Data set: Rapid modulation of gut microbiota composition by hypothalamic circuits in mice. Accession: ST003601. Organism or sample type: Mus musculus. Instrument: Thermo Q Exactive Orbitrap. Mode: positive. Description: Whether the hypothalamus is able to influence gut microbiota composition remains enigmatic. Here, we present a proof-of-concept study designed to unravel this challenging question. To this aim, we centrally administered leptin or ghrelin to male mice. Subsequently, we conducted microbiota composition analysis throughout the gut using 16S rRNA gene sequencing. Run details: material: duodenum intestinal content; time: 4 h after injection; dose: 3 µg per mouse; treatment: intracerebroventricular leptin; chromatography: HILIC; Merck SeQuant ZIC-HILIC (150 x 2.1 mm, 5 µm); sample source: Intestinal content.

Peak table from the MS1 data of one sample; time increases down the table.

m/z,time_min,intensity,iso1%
104.0705,8.00,1.7e6,-
72.0808,8.00,1.1e6,-
597.2870,8.00,8.0e5,-
130.1087,8.00,6.2e5,-
512.3437,8.00,4.1e5,-
174.1272,8.00,2.5e5,-
433.2464,8.00,2.1e5,-
487.3122,8.00,7.5e4,-
102.0661,8.06,8.4e5,-
181.0970,8.06,2.9e5,-
334.1789,8.06,2.2e5,-
81.0466,8.06,1.5e5,-
81.0472,8.06,1.3e5,-
224.0114,8.06,1.1e5,-
83.0703,8.06,8.4e4,-
804.5530,8.12,7.4e5,-
794.6043,8.12,6.4e5,47
413.2754,8.12,6.3e5,-
346.2333,8.12,4.6e5,16
83.0402,8.12,4.0e5,-
792.5871,8.12,3.8e5,66
90.2887,8.12,1.3e5,-
83.0487,8.12,6.7e4,-
387.2596,8.17,9.5e5,-
350.2068,8.17,3.9e5,-
768.5522,8.17,3.7e5,45
336.1914,8.17,3.0e5,-
768.5862,8.23,1.1e6,46
263.1387,8.23,9.9e5,-
217.1545,8.23,8.5e5,-
76.0757,8.23,3.7e5,-
140.0815,8.23,2.7e5,-
798.5962,8.23,1.3e5,-
166.0930,8.28,1.7e6,-
629.3859,8.28,7.9e5,39
758.4971,8.28,6.5e5,-
399.2599,8.28,4.9e5,-
116.1069,8.28,4.7e5,-
87.3974,8.28,4.4e5,-
477.2711,8.28,2.0e5,-
360.2124,8.28,1.6e5,-
516.3395,8.28,1.6e5,-
87.5088,8.28,1.4e5,-
184.0722,8.28,1.4e5,-
443.2861,8.28,1.4e5,-
324.2894,8.28,8.7e4,-
772.5837,8.34,1.5e6,50
84.2827,8.34,8.2e5,-
800.6151,8.34,7.2e5,-
152.1074,8.34,1.4e5,-
215.1393,8.39,1.7e6,-
105.1037,8.39,9.4e5,-
295.1650,8.39,6.6e5,-
744.5898,8.39,6.2e5,-
889.7003,8.39,6.1e5,-
763.5961,8.39,3.5e5,-
104.0991,8.45,1.8e6,-
307.2232,8.45,1.5e6,-
84.0807,8.45,1.5e6,-
530.2988,8.45,1.6e5,-
72.0807,8.50,5.6e5,-
263.1388,8.55,1.5e6,28
104.1002,8.55,1.4e6,-
429.2701,8.55,1.1e6,-
75.0310,8.55,6.9e5,-
60.0446,8.55,5.6e5,-
92.0013,8.55,5.3e5,-
417.2702,8.55,3.0e5,-
70.0650,8.55,1.7e5,-
84.0808,8.60,1.5e6,-
288.1916,8.60,1.3e6,-
240.1017,8.60,1.2e6,-
204.1162,8.60,1.2e6,-
385.2448,8.60,5.0e5,-
810.6005,8.60,4.7e5,-
470.2966,8.66,1.5e6,-
74.0964,8.66,1.4e6,-
144.9821,8.66,1.3e6,-
811.6676,8.66,1.2e6,-
134.0810,8.66,1.2e6,-
116.1069,8.66,8.8e5,-
182.9851,8.66,8.6e5,-
138.0912,8.66,8.4e5,-
146.9804,8.66,5.4e5,-
88.0757,8.66,4.8e5,-
200.1645,8.66,4.7e5,-
326.2074,8.66,4.4e5,-
158.1173,8.66,3.9e5,-
144.1018,8.66,3.4e5,-
374.2278,8.66,3.2e5,-
128.1071,8.66,2.9e5,-
142.1227,8.66,2.6e5,-
533.3257,8.66,2.4e5,-
445.2648,8.66,2.3e5,-
79.9897,8.66,1.7e5,-
237.0865,8.71,1.8e6,-
312.1911,8.71,1.5e6,16
300.1913,8.71,1.4e6,-
318.2019,8.71,7.9e5,-
302.1494,8.71,6.9e5,-
